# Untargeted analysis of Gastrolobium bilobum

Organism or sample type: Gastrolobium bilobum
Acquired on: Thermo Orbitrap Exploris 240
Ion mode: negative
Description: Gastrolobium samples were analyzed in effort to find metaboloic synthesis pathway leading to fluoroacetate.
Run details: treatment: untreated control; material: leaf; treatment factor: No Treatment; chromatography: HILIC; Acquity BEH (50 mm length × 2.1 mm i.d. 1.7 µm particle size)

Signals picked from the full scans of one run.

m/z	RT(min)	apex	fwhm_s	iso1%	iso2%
195.9060	0.42	1.8e6	6	-	-
124.9840	0.42	1.4e6	1	-	-
309.8601	0.42	5.9e5	6	-	-
241.8989	0.43	4.1e7	6	2	46
61.9884	0.43	2.4e7	2	-	-
239.9037	0.43	2.7e6	6	-	-
245.8948	0.43	7.0e6	6	-	-
240.9021	0.43	5.8e6	6	-	-
336.8791	0.43	1.1e6	5	9	-
161.9136	0.43	1.1e6	6	-	-
247.8923	0.43	9.7e5	6	-	-
162.9399	0.43	8.0e5	6	-	-
248.9218	0.43	1.2e6	6	15	-
250.8917	0.43	5.9e5	5	-	-
146.9660	0.43	3.6e6	1	-	-
265.9120	0.43	6.0e5	6	-	-
450.1981	0.44	2.8e6	2	22	4
144.9235	0.44	8.6e5	4	-	-
213.9166	0.44	8.0e5	6	-	-
248.8936	0.44	1.3e6	6	-	-
183.0371	0.44	5.7e5	6	-	-
433.2079	0.44	5.6e5	2	23	-
91.0036	0.45	4.5e7	5	2	-
146.9659	0.45	3.4e6	1	-	-
112.9856	0.45	1.6e6	2	-	-
146.9660	0.46	3.1e6	1	-	-
431.1923	0.48	9.8e5	2	-	-
448.1825	0.48	4.5e6	2	22	-
193.0904	0.48	7.3e5	2	9	-
61.9884	0.49	2.0e7	2	-	-
124.9840	0.49	1.2e6	2	-	-
221.8746	0.49	6.1e5	6	-	-
450.1985	0.49	3.2e6	2	19	4
144.9234	0.50	1.0e6	2	-	-
112.9856	0.50	1.5e6	1	-	-
61.9884	0.51	9.3e6	1	-	-
144.9235	0.52	1.1e6	2	-	-
187.8610	0.53	1.3e6	7	4	73
100.9336	0.53	9.3e5	2	-	-
91.0036	0.54	4.0e7	2	-	-
61.9884	0.54	3.3e6	2	-	-
100.9336	0.54	9.1e5	3	-	-
144.9234	0.56	1.1e6	1	2	-
448.1825	0.57	3.5e6	4	20	-
450.1985	0.57	1.3e6	9	-	-
433.2082	0.57	1.2e6	8	24	4
146.9659	0.57	8.6e5	1	-	-
431.1923	0.57	1.6e6	4	22	-
91.0036	0.58	3.9e7	1	-	-
146.9660	0.59	8.7e5	3	-	-
231.9317	0.60	7.1e6	27	-	-
61.9884	0.60	3.2e6	2	-	-
232.9313	0.61	7.9e5	26	19	-
112.9856	0.61	2.9e6	20	-	-
91.0036	0.61	4.0e7	2	-	-
100.9336	0.62	8.8e5	3	-	-
91.0036	0.62	4.0e7	1	-	-
187.9418	0.63	7.4e5	27	-	-
300.1089	0.63	7.0e5	3	14	-
146.9660	0.64	6.5e5	2	-	-
91.0036	0.64	4.0e7	1	-	-
91.0036	0.66	4.0e7	1	-	-
144.9235	0.68	1.1e6	3	-	-
540.0995	0.68	6.7e5	5	33	-
478.1073	0.69	8.6e5	5	23	5
477.1039	0.69	3.5e6	5	-	-
144.9235	0.70	9.8e5	4	3	-
91.0036	0.71	3.9e7	1	-	-
92.0070	0.72	9.6e5	5	-	-
146.9660	0.73	6.9e5	5	-	-
161.0819	0.75	6.1e5	4	-	-
100.9336	0.76	8.7e5	1	-	-
146.9660	0.76	8.4e5	3	-	-
91.0036	0.77	3.8e7	1	-	-
144.9235	0.77	9.5e5	2	3	-
134.0472	0.78	2.7e6	1	-	-
100.9336	0.78	7.4e5	2	-	-
92.0070	0.79	9.3e5	2	-	-
146.9660	0.79	8.1e5	1	-	-
61.9884	0.79	2.7e6	11	-	-
91.0036	0.80	3.8e7	1	-	-
134.0472	0.80	3.5e6	1	-	-
61.9884	0.80	2.8e6	1	-	-
146.9660	0.81	7.7e5	3	-	-
100.9336	0.82	7.1e5	1	-	-
144.9235	0.82	9.0e5	3	-	-
61.9884	0.83	2.9e6	3	-	-
91.0036	0.84	3.8e7	1	-	-
100.9336	0.85	7.9e5	1	-	-
197.0428	0.86	3.4e6	7	-	-
112.9856	0.86	2.8e6	3	-	-
298.0370	0.86	6.9e5	7	-	-
134.0472	0.86	4.4e6	4	5	-
91.0036	0.86	3.9e7	1	-	-
248.0401	0.86	2.4e6	7	-	-
144.9234	0.86	8.7e5	1	-	-
91.0036	0.88	3.9e7	1	-	-
61.9884	0.89	2.6e6	2	-	-
189.0405	0.90	2.9e6	3	-	-
157.0143	0.90	5.9e5	3	-	-
91.0036	0.90	3.8e7	1	-	-
61.9884	0.91	2.4e6	1	-	-
91.0036	0.91	3.9e7	1	-	-
100.9336	0.91	7.5e5	2	-	-
144.9234	0.92	9.3e5	3	3	-
112.9858	0.92	2.6e6	1	-	-
100.9336	0.92	7.6e5	0	-	-
146.9660	0.92	6.6e5	6	-	-
112.9856	0.93	2.6e6	1	-	-
347.0984	0.94	6.7e5	4	-	-
91.0036	0.94	3.9e7	2	-	-
100.9336	0.94	8.2e5	3	-	-
99.0087	0.95	8.5e5	1	-	-
112.9856	0.95	2.5e6	3	-	-
129.0193	0.96	7.6e5	1	-	-
91.0036	0.96	3.9e7	1	-	-
111.0087	0.97	8.1e5	1	-	-
85.0295	0.99	6.4e5	1	-	-
111.0087	0.99	1.4e6	1	-	-
410.1305	0.99	5.9e5	3	22	-
142.9986	1.00	1.3e6	1	-	-
111.0087	1.00	1.8e6	1	-	-
142.9986	1.01	1.6e6	1	-	-
91.0036	1.02	4.3e7	5	-	-
111.0088	1.02	2.7e6	2	-	-
142.9986	1.02	1.9e6	1	-	-
100.9336	1.02	8.0e5	6	-	-
270.9459	1.03	2.8e7	4	-	-
142.9986	1.03	2.1e6	1	-	-
240.9966	1.03	1.1e6	6	-	-
290.9447	1.03	9.8e5	7	-	-
271.9493	1.04	2.0e6	4	-	-
252.9353	1.04	9.8e5	5	-	-
272.9438	1.04	2.7e7	4	7	-
237.0252	1.05	1.0e7	7	9	-
99.0087	1.05	9.8e6	6	6	-
129.0193	1.05	4.9e6	6	-	-
254.9333	1.05	1.0e6	5	-	-
400.9450	1.05	9.2e5	5	-	-
142.9986	1.05	2.5e6	2	-	-
331.9478	1.05	6.0e5	6	19	-
385.0516	1.05	5.7e5	6	-	-
226.9964	1.05	4.5e7	6	7	38
85.0295	1.05	1.4e6	7	-	-
173.0091	1.06	1.9e7	7	-	-
191.0197	1.06	4.0e6	6	-	-
111.0087	1.06	3.3e6	2	-	-
256.0196	1.06	1.4e6	6	-	-
71.0138	1.06	6.6e5	5	-	-
219.0146	1.06	5.8e6	7	10	-
348.0290	1.06	2.0e6	7	-	-
384.0502	1.06	1.7e6	6	-	-
178.8152	1.06	7.5e5	4	-	-
142.9986	1.06	2.7e6	2	9	-
229.9968	1.06	1.1e6	6	-	-
477.1037	1.06	8.7e5	4	-	-
57.0346	1.06	7.6e5	6	-	-
254.0153	1.07	5.9e7	7	7	-
383.0468	1.07	1.2e7	7	-	-
174.0125	1.07	1.3e6	7	-	-
367.0407	1.07	6.9e5	6	-	-
305.0126	1.07	9.8e6	13	-	-
355.0095	1.07	2.2e6	12	14	7
366.0396	1.08	2.4e6	7	-	-
91.0036	1.08	4.4e7	2	3	-
236.0048	1.08	6.2e6	8	-	-
306.0161	1.08	1.0e6	12	22	-
365.0361	1.08	1.8e7	7	-	-
208.9858	1.08	2.3e6	5	6	30
347.0256	1.09	1.5e7	6	-	-
175.0248	1.09	1.0e6	4	8	-
287.0021	1.10	1.2e6	3	12	-
91.0036	1.10	4.2e7	5	-	-
194.1034	1.10	2.6e6	2	7	-
112.9856	1.13	2.9e6	2	-	-
111.0087	1.13	8.7e5	1	-	-
129.0193	1.14	1.2e6	1	-	-
112.9856	1.14	2.7e6	0	-	-
243.0622	1.16	1.7e6	3	13	3
307.0617	1.16	7.2e5	3	-	-
112.9856	1.17	3.1e6	2	-	-
289.0678	1.17	2.4e6	3	11	-
279.0390	1.17	1.1e6	3	11	35
306.0579	1.17	7.2e6	3	-	-
357.0553	1.17	7.3e5	3	15	-
112.9856	1.18	3.1e6	2	-	-
435.2237	1.18	1.0e6	6	28	-
146.9386	1.19	6.3e5	6	-	-
342.1042	1.19	5.6e5	3	17	-
99.0090	1.19	1.0e6	1	-	-
61.9884	1.20	3.3e6	4	-	-
91.0036	1.20	4.2e7	2	-	-
146.9660	1.21	6.0e5	6	-	-
214.8800	1.21	2.6e6	7	-	-
276.0361	1.21	8.4e5	2	12	-
132.8678	1.21	6.8e5	4	-	-
241.8990	1.22	1.1e6	4	-	-
452.2138	1.22	1.1e6	2	21	5
216.8769	1.22	8.6e5	6	-	-
112.9856	1.22	2.8e6	2	-	-
